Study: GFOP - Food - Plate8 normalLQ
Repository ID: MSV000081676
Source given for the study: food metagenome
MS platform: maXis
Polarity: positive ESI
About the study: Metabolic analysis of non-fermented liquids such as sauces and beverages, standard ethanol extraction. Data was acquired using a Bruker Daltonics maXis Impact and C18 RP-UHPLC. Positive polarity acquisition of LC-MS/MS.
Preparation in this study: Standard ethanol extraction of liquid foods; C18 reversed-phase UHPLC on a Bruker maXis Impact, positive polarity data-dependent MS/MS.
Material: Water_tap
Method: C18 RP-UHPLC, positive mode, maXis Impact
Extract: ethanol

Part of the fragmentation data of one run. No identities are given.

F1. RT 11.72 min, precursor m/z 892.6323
89.0620 6
95.0850 5
109.1007 5
133.0873 9
163.1466 5
245.2269 11
263.2344 12
264.2408 5
307.2631 100
308.2661 27
309.2719 4
701.3870 6
743.4970 7
765.4821 5
766.5174 4
793.5430 5
809.5376 4
877.4916 8
878.5065 5
890.5778 5
890.6492 5
892.6295 76

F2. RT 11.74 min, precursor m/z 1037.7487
133.0877 8
177.1116 4
239.1523 4
245.2271 9
263.2386 9
289.2508 3
307.2635 100
308.2672 21
309.2787 15
310.2795 4
351.2913 3
1014.3727 3
1034.2635 6
1034.3801 19
1034.7136 38
1035.0464 37
1035.1736 3
1035.2953 5
1035.3864 26
1035.7194 13
1036.0433 6
1037.7441 31

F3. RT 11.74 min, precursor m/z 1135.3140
89.0601 4
133.0847 6
149.1328 3
188.1022 5
245.2249 7
263.2376 17
264.2407 4
307.2633 100
308.2667 21
309.2718 6
311.2983 4
333.2760 4
351.2793 4
1095.7004 5
1096.7061 4
1097.6340 3
1131.4359 6
1131.7761 8
1132.0953 7
1132.4537 6
1132.7960 5
1135.3062 68

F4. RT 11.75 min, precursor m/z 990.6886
95.0882 3
107.0740 2
111.1159 3
133.0856 15
177.1133 6
181.1581 2
221.1421 2
239.1541 3
245.2237 5
263.2365 12
283.2595 4
307.2017 4
307.2636 100
308.2645 25
309.2757 8
351.2949 3
772.9751 2
912.5709 2
913.0997 3
935.6015 3
988.6799 3
990.6906 33

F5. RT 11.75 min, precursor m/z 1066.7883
133.0861 11
177.1129 5
245.2254 8
263.2362 13
307.2628 100
308.2668 23
309.2776 8
351.2925 5
636.4109 5
636.9172 4
965.5456 9
966.5579 4
1062.7775 7
1063.2902 23
1063.7311 16
1063.7919 17
1064.0618 22
1064.3092 7
1064.3995 22
1064.6664 5
1064.7352 21
1065.0698 15

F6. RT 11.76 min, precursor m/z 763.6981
133.0931 1
184.0741 1
307.2627 3
497.4061 1
745.6846 11
746.6907 5
747.6927 2
761.5392 1
763.6966 100

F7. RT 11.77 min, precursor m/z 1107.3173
89.0601 4
111.1172 4
133.0868 11
144.0771 4
166.0884 4
177.1134 5
210.1181 4
245.2247 5
263.2368 19
307.2629 100
308.2669 22
309.2764 5
680.4272 6
963.6219 4
1053.6005 6
1054.5916 4
1103.7942 11
1104.2869 6
1104.7822 7
1105.2926 9
1105.8025 5
1107.3170 32

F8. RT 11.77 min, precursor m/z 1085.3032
133.0836 9
144.0752 6
166.0906 5
177.1135 7
188.0996 4
210.1148 4
245.2263 10
263.2379 17
264.2419 4
307.2632 100
308.2663 25
309.2728 5
658.4103 4
658.9221 4
1009.5755 11
1010.5878 5
1081.7723 12
1082.2764 16
1082.7787 15
1083.2734 7
1083.7827 8
1085.3044 31

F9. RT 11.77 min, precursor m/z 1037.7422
89.0606 3
95.0869 4
133.0861 8
151.0991 3
177.1114 3
239.1452 3
245.2282 4
263.2357 11
283.1753 4
283.2658 4
307.2632 100
308.2658 28
309.2776 21
1034.2487 4
1034.3751 17
1034.7168 32
1035.0454 32
1035.2577 4
1035.3826 29
1035.7257 17
1036.0583 8
1037.7494 40

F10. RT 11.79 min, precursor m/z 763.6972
184.0703 1
264.2417 1
307.2627 2
308.2672 1
497.3994 1
745.6841 10
746.6867 6
747.6898 2
760.5381 1
763.6968 100

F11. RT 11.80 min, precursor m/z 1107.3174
133.0882 8
144.0751 5
166.0901 5
177.1129 6
188.1036 4
245.2249 11
263.2382 10
307.2633 100
308.2668 23
309.2746 5
351.2888 5
680.4277 6
963.6342 4
1053.6058 9
1054.5995 4
1103.0947 4
1103.7771 5
1104.2877 8
1104.7839 10
1105.3003 8
1105.8066 6
1107.3234 33

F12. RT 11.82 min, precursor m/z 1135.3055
89.0625 5
133.0826 5
144.0745 3
166.0911 5
177.1136 4
188.1028 5
245.2241 9
263.2368 15
307.2636 100
308.2685 20
309.2760 7
311.2956 6
351.2956 4
1095.7107 4
1131.7821 7
1132.1150 5
1132.4435 6
1132.7878 6
1133.1000 7
1133.3149 4
1133.7886 5
1135.3041 57

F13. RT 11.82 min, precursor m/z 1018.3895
89.0614 4
123.1155 4
133.0864 6
177.1123 4
239.1515 4
245.2253 7
263.2369 10
283.1756 3
307.2631 100
308.2675 27
309.2787 5
957.1160 3
1014.0434 3
1014.3696 16
1014.7043 19
1015.0410 16
1015.3711 13
1015.7176 10
1016.0535 6
1016.2327 11
1016.3663 3
1016.7358 11

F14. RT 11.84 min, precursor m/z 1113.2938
89.0596 3
133.0857 12
144.0786 3
166.0900 5
177.1134 5
188.1041 3
210.1182 3
245.2250 7
254.1440 3
263.2368 10
307.2633 65
308.2660 17
309.2749 6
311.2953 3
680.9301 3
1053.6049 9
1054.5986 4
1110.3077 4
1110.8167 7
1111.3019 4
1111.7900 4
1113.2954 100

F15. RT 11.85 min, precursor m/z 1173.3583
133.0866 7
177.1101 3
195.1219 5
239.1490 9
245.2258 10
263.2359 15
264.2399 4
281.2474 3
283.1738 6
307.2634 71
308.2677 19
309.2740 4
325.2762 4
875.5804 3
919.5981 3
963.6127 3
1007.6483 3
1095.6971 6
1096.7072 4
1170.8763 3
1171.8322 5
1173.3597 100

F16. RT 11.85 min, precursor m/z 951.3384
109.1012 6
133.0861 8
137.1316 4
147.1126 4
149.1325 4
151.1483 4
177.1121 4
245.2269 9
263.2379 14
283.1722 5
307.2639 100
308.2664 16
309.2805 6
701.3773 4
701.4084 5
745.4164 4
831.5297 5
947.3427 7
947.6608 9
948.3445 4
949.6852 5
951.3329 37

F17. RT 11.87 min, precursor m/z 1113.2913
89.0601 4
133.0854 7
144.0777 4
166.0897 3
177.1118 5
210.1193 4
245.2267 7
263.2379 12
307.2633 61
308.2661 13
309.2790 4
680.4333 6
680.9388 3
691.4225 3
1053.5989 11
1054.6072 3
1109.4410 3
1110.3125 4
1110.8142 5
1111.3212 3
1111.7776 3
1113.2949 100

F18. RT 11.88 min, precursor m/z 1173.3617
133.0871 7
177.1110 3
195.1220 3
239.1493 5
245.2265 10
263.2375 13
264.2427 3
283.1740 3
307.2626 74
308.2656 14
309.2751 4
325.2720 3
341.2301 2
919.6023 3
963.6120 3
1007.6557 3
1095.7002 7
1096.7124 4
1170.8914 3
1171.3894 3
1171.8156 3
1173.3566 100

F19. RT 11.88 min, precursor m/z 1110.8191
133.0867 14
166.0891 5
177.1121 9
210.1131 6
245.2247 5
263.2371 12
281.2456 5
307.2630 100
308.2676 26
680.4315 12
680.9357 5
1053.6062 9
1054.6096 7
1106.8141 15
1107.3210 47
1107.8198 35
1108.0920 9
1108.3225 20
1108.4248 10
1108.7666 12
1109.1008 7
1110.8109 7

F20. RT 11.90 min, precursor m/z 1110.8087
133.0869 11
163.1492 5
166.0900 10
188.1036 5
210.1163 5
245.2282 9
263.2380 18
307.2632 100
308.2658 22
309.2758 6
351.2840 4
680.4288 7
1053.5990 11
1106.8158 19
1107.3149 43
1107.8218 37
1108.0989 9
1108.3263 17
1108.4205 9
1108.7726 9
1108.8206 10
1110.8027 7

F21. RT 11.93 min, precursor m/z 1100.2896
133.0857 7
144.0728 3
165.1290 4
166.0893 4
245.2251 8
263.2354 17
264.2402 4
281.2444 3
307.2636 100
308.2666 24
309.2751 5
351.2881 3
680.4321 4
1053.6023 7
1054.5958 4
1068.7540 3
1097.2690 4
1097.3168 4
1097.4130 4
1097.8051 6
1098.7582 11
1100.2839 77

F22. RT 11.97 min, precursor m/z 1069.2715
89.0592 3
133.0861 6
144.0793 3
166.0901 4
177.1123 3
188.1020 5
210.1185 3
245.2276 5
263.2391 9
283.1758 4
307.2629 71
308.2647 14
309.2742 6
636.4095 5
701.3962 3
963.5984 3
965.5503 11
966.5555 4
1065.0692 3
1066.2777 3
1067.2832 3
1069.2679 100

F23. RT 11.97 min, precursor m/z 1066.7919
133.0859 10
144.0776 5
166.0894 8
177.1136 5
245.2262 6
263.2346 15
307.2634 100
308.2654 29
309.2795 11
636.4094 5
965.5483 12
966.5497 9
1062.7878 9
1063.2908 19
1063.7338 14
1063.7922 14
1064.0626 22
1064.2946 6
1064.4025 18
1064.7272 17
1064.7946 8
1065.0764 9

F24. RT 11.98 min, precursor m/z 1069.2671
89.0605 4
133.0859 9
144.0761 3
166.0896 4
177.1127 6
188.1031 5
245.2241 7
263.2352 12
307.2632 81
308.2663 19
309.2775 6
351.2914 3
636.4094 6
787.5178 4
965.5559 14
966.5505 4
1009.5674 3
1065.7345 4
1066.7733 4
1067.2972 5
1067.7594 4
1069.2692 100

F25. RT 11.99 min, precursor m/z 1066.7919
133.0858 12
144.0776 7
166.0920 5
177.1134 6
245.2272 9
263.2368 12
307.2630 100
308.2671 32
309.2716 5
636.4091 5
636.9108 6
965.5496 12
966.5571 8
1062.7892 7
1063.2899 19
1063.7736 13
1064.0670 23
1064.2848 10
1064.3931 21
1064.7335 17
1065.0576 9
1066.8059 5

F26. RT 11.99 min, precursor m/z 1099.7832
89.0591 5
133.0863 11
177.1111 8
245.2221 8
263.2374 17
281.2446 3
283.1701 3
307.2023 3
307.2629 100
308.2673 21
309.2768 8
351.2910 3
680.4259 4
680.9410 6
831.5544 5
919.6013 4
1053.6041 5
1054.6210 4
1096.7305 3
1097.3008 3
1097.7915 5
1099.7839 63

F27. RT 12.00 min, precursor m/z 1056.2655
111.1170 3
123.1183 4
133.0876 9
166.0910 6
177.1091 5
188.1015 4
221.1368 3
239.1490 4
245.2262 7
263.2375 13
307.2633 100
308.2655 27
309.2753 11
310.2838 4
311.2947 4
965.5547 6
966.5491 4
1053.2721 3
1053.7277 6
1054.0729 4
1054.7255 6
1056.2588 49

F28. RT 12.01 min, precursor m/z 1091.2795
133.0860 5
144.0776 4
166.0896 3
188.1036 3
245.2262 5
263.2368 8
307.2625 56
308.2654 13
309.2763 3
658.4206 6
658.9203 3
669.4152 3
809.5374 2
1009.5779 10
1010.5875 4
1087.7526 5
1088.0814 4
1088.2998 4
1088.4114 4
1088.7751 6
1089.2958 3
1091.2806 100

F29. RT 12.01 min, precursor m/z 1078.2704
89.0600 5
133.0871 7
144.0772 5
166.0883 4
177.1120 5
245.2258 8
263.2362 19
307.2629 100
308.2677 16
309.2723 7
658.4215 5
658.9319 5
919.5920 4
963.6146 4
1009.5757 8
1010.5680 5
1074.0640 5
1074.4050 4
1075.2661 5
1075.7965 5
1076.7567 9
1078.2732 96

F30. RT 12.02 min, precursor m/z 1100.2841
133.0862 9
144.0766 4
166.0914 4
177.1144 6
245.2263 10
246.2343 5
263.2353 16
289.2558 4
307.2633 100
308.2672 18
309.2736 6
351.2912 4
963.6295 4
1053.6033 6
1055.6212 3
1069.2643 3
1097.4302 4
1097.7437 4
1098.2942 5
1098.7289 8
1098.7731 9
1100.2823 90

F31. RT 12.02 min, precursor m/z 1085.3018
133.0847 11
144.0762 4
166.0930 5
177.1113 6
188.1006 4
210.1153 4
245.2266 11
263.2367 15
307.2635 100
308.2658 27
309.2727 7
658.4189 6
658.9207 4
919.5958 4
1009.5704 10
1010.5845 6
1081.7765 11
1082.2755 17
1082.7841 15
1083.2793 10
1083.7872 8
1085.3069 33

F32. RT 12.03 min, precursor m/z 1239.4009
97.1008 3
133.0851 9
149.1305 3
177.1149 6
195.1233 4
207.1755 3
239.1490 6
245.2290 10
263.2376 18
281.2477 5
283.1750 4
307.2637 91
308.2659 17
309.2659 3
319.2193 3
325.2753 3
351.2934 6
363.2465 4
1173.3673 3
1236.9169 5
1237.4131 6
1239.3965 100

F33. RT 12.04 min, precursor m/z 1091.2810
133.0866 5
166.0876 3
177.1116 3
188.1040 3
245.2274 3
263.2372 7
281.2462 2
307.2634 44
308.2663 10
309.2761 3
658.4202 7
658.9248 4
1009.5781 8
1010.5858 4
1087.4117 3
1087.7460 6
1088.0773 3
1088.3040 3
1088.4186 4
1088.7795 4
1089.3148 2
1091.2810 100

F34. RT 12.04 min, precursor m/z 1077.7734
133.0859 6
137.1344 4
144.0756 4
166.0899 5
177.1125 3
245.2255 10
263.2368 21
307.2630 100
308.2660 19
309.2720 4
658.4185 6
658.9242 5
745.4197 4
1009.5723 12
1010.5779 5
1073.7432 8
1074.0828 8
1074.4128 4
1074.7451 6
1075.2900 5
1075.7944 5
1077.7711 74

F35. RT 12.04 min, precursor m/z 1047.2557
133.0850 10
144.0779 4
177.1122 4
195.1225 4
245.2288 6
263.2380 10
264.2374 5
307.2636 100
308.2655 23
309.2772 9
614.8972 4
921.5228 8
965.5609 4
1043.0461 6
1043.3950 7
1043.7198 27
1044.0625 17
1044.3894 17
1044.7153 10
1045.0696 4
1045.4121 5
1047.2594 53

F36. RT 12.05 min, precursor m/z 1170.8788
89.0600 4
133.0870 8
135.1176 3
177.1107 4
193.1587 4
195.1239 7
239.1503 9
245.2272 10
263.2380 22
264.2387 7
283.1730 6
307.2636 100
308.2650 21
309.2787 5
325.2729 5
963.6232 4
1007.6537 4
1095.7047 9
1096.6981 4
1166.8479 7
1167.3604 5
1167.8474 3

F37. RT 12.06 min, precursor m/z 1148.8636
133.0847 7
137.1328 3
177.1105 3
245.2262 9
263.2376 18
264.2391 3
281.2504 3
289.2526 3
307.2632 100
308.2670 28
309.2783 7
341.2336 4
351.2942 3
701.4781 4
701.9904 3
875.5749 3
919.6042 3
1095.6962 11
1096.7006 7
1144.8284 3
1145.3245 3
1146.7739 3

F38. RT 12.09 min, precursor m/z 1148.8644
133.0859 2
147.1169 2
161.1334 3
245.2254 7
263.2373 18
264.2426 4
281.2513 2
307.1923 2
307.2630 100
308.2666 23
309.2762 4
341.2309 4
351.2917 2
451.2924 2
701.4805 3
1051.6675 4
1095.7045 14
1096.7145 8
1097.7032 2
1139.7423 2
1145.8131 2
1146.1107 2

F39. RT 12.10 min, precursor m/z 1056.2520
89.0604 3
109.1014 4
133.0853 12
177.1128 6
188.0989 3
245.2251 4
263.2349 9
307.2637 100
308.2658 24
309.2748 9
310.2787 5
311.2924 4
333.2767 4
351.2896 4
636.4164 3
965.5482 6
1053.2546 3
1053.7070 4
1054.2715 4
1054.3876 4
1054.7234 5
1056.2589 77

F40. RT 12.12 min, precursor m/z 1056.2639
133.0862 12
135.1171 5
144.0773 4
177.1120 4
239.1482 4
245.2273 7
263.2357 13
289.2521 4
307.2621 100
308.2671 24
309.2765 10
351.2853 3
636.4036 3
647.3952 5
965.5543 6
966.5524 5
1053.3999 4
1053.7076 4
1054.2843 3
1054.4012 3
1054.7424 5
1056.2610 72

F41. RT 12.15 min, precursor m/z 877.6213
133.0838 5
147.1174 4
151.1476 5
165.0893 7
245.2277 12
263.2384 10
284.1949 5
306.2142 5
307.2631 100
308.2664 21
309.2751 6
451.3524 13
452.3645 4
722.4406 11
722.9357 6
744.4677 5
744.9623 6
778.5458 6
833.4683 4
875.5853 8
876.0664 14
877.6155 61

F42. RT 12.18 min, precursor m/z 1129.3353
111.1176 3
133.0866 7
177.1144 6
179.1427 3
245.2258 6
263.2368 14
283.1754 3
307.1852 3
307.2619 100
308.2668 21
309.2789 5
351.2867 3
679.9758 3
1051.6748 6
1052.6777 5
1125.7899 3
1126.3096 3
1126.8007 10
1127.3048 6
1127.4476 3
1127.7781 5
1129.3314 84

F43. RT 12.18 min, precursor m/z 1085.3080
133.0849 9
144.0782 6
166.0904 6
177.1121 6
188.1023 5
210.1163 4
245.2271 7
263.2357 15
307.2623 100
308.2669 22
309.2730 7
658.4195 8
658.9291 4
919.5975 4
1009.5766 12
1010.5786 6
1081.7743 15
1082.2756 19
1082.7737 20
1083.2872 7
1083.7797 5
1085.3029 48

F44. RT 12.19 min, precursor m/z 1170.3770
133.0859 8
151.0963 4
177.1144 4
195.1250 6
239.1495 8
245.2278 11
263.2353 15
264.2407 4
283.1780 6
307.2635 100
308.2662 22
309.2755 6
325.2764 4
964.6141 4
1007.6378 3
1095.7074 8
1096.7069 4
1166.3447 4
1166.8429 13
1167.1262 4
1167.3574 5
1170.3917 5

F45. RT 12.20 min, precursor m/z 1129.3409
109.1015 3
133.0850 4
177.1141 4
195.1244 3
245.2262 12
263.2379 15
264.2428 7
281.2484 4
307.2628 100
308.2661 19
309.2752 6
325.2741 3
341.2372 3
875.5641 3
1051.6785 13
1052.6846 5
1126.2944 3
1126.8116 8
1127.3171 9
1127.4167 4
1127.8247 7
1129.3313 94

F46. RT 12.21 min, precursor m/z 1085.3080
133.0875 11
144.0763 6
166.0906 4
177.1115 6
188.1052 6
245.2281 8
254.1429 4
263.2365 21
307.2628 100
308.2685 21
309.2764 7
351.2873 5
658.4169 6
919.5934 4
1009.5821 15
1010.5765 7
1081.7693 13
1082.2740 20
1082.7793 14
1083.2793 12
1083.7800 7
1085.3055 44

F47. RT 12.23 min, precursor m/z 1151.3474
133.0881 3
165.1273 2
245.2263 7
263.2350 14
264.2394 4
281.2369 3
307.2621 88
308.2666 17
309.2765 4
351.2928 2
385.2589 3
701.4730 2
701.9890 2
1051.6683 2
1095.7015 9
1096.7036 6
1097.7227 3
1147.1212 2
1148.8123 2
1149.3220 3
1149.8218 3
1151.3446 100

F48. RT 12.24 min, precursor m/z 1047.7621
133.0906 7
144.0794 5
166.0906 3
177.1173 5
179.1450 3
245.2261 8
263.2387 14
307.2634 100
308.2655 20
309.2762 9
614.3881 4
614.9006 6
921.5240 7
922.5291 6
965.5424 4
1043.7137 15
1044.0620 13
1044.3982 12
1044.7277 9
1045.0610 7
1045.7306 3
1047.7557 55

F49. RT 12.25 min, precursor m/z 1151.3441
97.1027 3
133.0842 3
245.2271 8
263.2359 13
264.2411 4
281.2458 3
307.2640 74
308.2672 20
309.2761 3
325.2776 3
701.4860 3
701.9883 3
1051.6827 4
1095.7056 9
1096.6567 3
1096.7123 5
1097.7025 4
1147.7845 3
1148.8081 4
1149.3246 6
1149.8405 5
1151.3453 100

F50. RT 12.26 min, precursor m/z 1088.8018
133.0861 11
144.0762 6
166.0894 7
188.1031 7
245.2259 8
263.2372 16
264.2398 5
307.2635 100
308.2670 19
309.2799 5
658.4183 9
658.9246 7
669.4121 6
669.9105 4
789.4484 4
1009.5809 16
1010.5794 9
1084.8031 18
1085.3030 40
1085.8046 34
1086.3086 21
1086.8064 10

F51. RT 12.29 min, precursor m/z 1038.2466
81.0707 3
95.0876 4
133.0862 8
177.1141 6
177.1659 3
263.2383 9
307.2641 100
308.2697 19
309.2789 18
310.2815 4
311.2935 5
921.5193 5
1034.2468 12
1034.3857 12
1034.7206 46
1035.0432 39
1035.2538 15
1035.3824 27
1035.7200 20
1036.0540 7
1036.2559 6
1038.2506 59

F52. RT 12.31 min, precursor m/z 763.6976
307.2608 1
479.3953 1
745.6861 10
746.6882 5
747.6996 2
763.6981 100

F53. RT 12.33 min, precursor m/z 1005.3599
133.0851 7
167.1439 3
177.1143 3
239.1479 6
245.2268 8
263.2388 12
283.1807 3
283.2607 4
307.2640 100
308.2679 27
309.2774 13
310.2785 3
351.2994 3
750.4581 4
913.5933 4
1002.7295 23
1003.2290 24
1003.7345 32
1005.3610 35

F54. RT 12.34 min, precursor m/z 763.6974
307.2650 1
479.3963 1
497.3995 1
745.6838 11
746.6932 7
747.6974 1
760.2277 1
763.6984 100

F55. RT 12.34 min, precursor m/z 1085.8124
133.0852 9
144.0781 4
166.0899 7
177.1143 4
188.1023 6
232.1283 4
245.2260 10
263.2383 17
307.2637 100
308.2645 24
351.2899 6
658.4247 10
669.4117 5
1009.5810 16
1010.5820 9
1081.7743 8
1082.2761 15
1082.7825 17
1083.2792 9
1083.7858 6
1084.2952 5
1085.8047 34

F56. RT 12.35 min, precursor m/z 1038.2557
133.0861 11
161.1300 6
177.1128 5
195.1199 4
245.2281 5
263.2360 10
307.2629 100
308.2646 30
309.2783 16
310.2829 5
1034.2445 23
1034.3795 11
1034.7166 41
1035.0449 33
1035.2686 14
1035.3829 31
1035.7339 18
1035.9537 5
1036.0586 8
1036.3950 5
1036.7318 6
1038.2467 59

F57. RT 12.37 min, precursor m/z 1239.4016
81.0712 3
133.0861 6
137.1358 2
149.1336 2
177.1139 5
195.1321 3
245.2266 5
246.2281 3
263.2363 16
281.2465 5
283.1837 3
307.2625 79
308.2653 20
309.2727 6
351.2946 3
789.5447 3
790.5350 3
1095.6990 2
1236.4041 3
1236.9065 4
1237.3872 4
1239.3956 100

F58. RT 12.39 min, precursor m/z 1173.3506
133.0841 7
151.1047 3
195.1248 5
239.1478 5
245.2248 10
263.2361 14
281.2449 2
307.2634 63
308.2674 14
309.2785 3
351.2927 3
363.2440 3
919.5984 3
1007.6492 4
1051.6935 3
1095.7043 4
1096.7018 4
1170.8744 3
1171.1400 4
1171.3557 3
1171.7966 4
1173.3578 100

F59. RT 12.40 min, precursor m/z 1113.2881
133.0875 6
166.0889 6
221.1423 3
245.2244 8
263.2358 10
281.2486 3
307.2632 67
308.2669 15
309.2720 3
311.2951 9
680.4370 3
680.9281 4
1051.6705 3
1052.6760 3
1053.5984 5
1054.6034 3
1110.3152 4
1110.8071 3
1111.3097 3
1111.4343 3
1111.7693 4
1113.2917 100

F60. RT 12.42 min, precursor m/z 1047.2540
133.0851 7
144.0777 4
177.1112 5
245.2255 4
263.2362 11
307.2632 81
308.2665 22
309.2751 5
351.2925 4
614.3963 5
921.5280 7
922.5261 5
1043.0500 4
1043.3845 9
1043.7251 14
1044.0522 20
1044.3947 13
1044.7301 9
1045.0476 4
1045.3888 5
1045.7317 4
1047.2517 100

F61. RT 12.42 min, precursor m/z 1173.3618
133.0854 7
177.1152 3
189.1647 3
195.1249 4
239.1447 4
245.2287 6
263.2368 14
264.2379 3
283.1752 3
307.2634 69
308.2648 12
309.2770 4
325.2734 4
963.6262 2
1007.6447 4
1051.6776 3
1095.7065 3
1096.7026 3
1170.8313 3
1171.4719 3
1171.8473 3
1173.3558 100

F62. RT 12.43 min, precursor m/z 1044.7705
89.0605 4
133.0894 9
149.1322 4
177.1127 6
179.1423 3
188.1073 5
245.2275 6
263.2358 12
307.2635 100
308.2671 22
309.2752 8
310.2839 4
614.9008 4
906.1202 4
921.5295 9
922.5217 8
1020.7162 4
1040.7750 9
1041.2798 21
1041.7864 20
1042.2783 9
1043.0387 7

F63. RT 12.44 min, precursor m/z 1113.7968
133.0873 8
166.0903 5
177.1134 4
188.1044 6
245.2272 4
263.2374 14
307.2641 100
308.2659 21
309.2770 5
311.2959 4
363.2463 3
680.4231 3
1051.6868 5
1052.6720 4
1053.5944 8
1054.5997 4
1109.7448 4
1109.7908 4
1110.7837 4
1111.7772 5
1112.0839 5
1113.7938 98
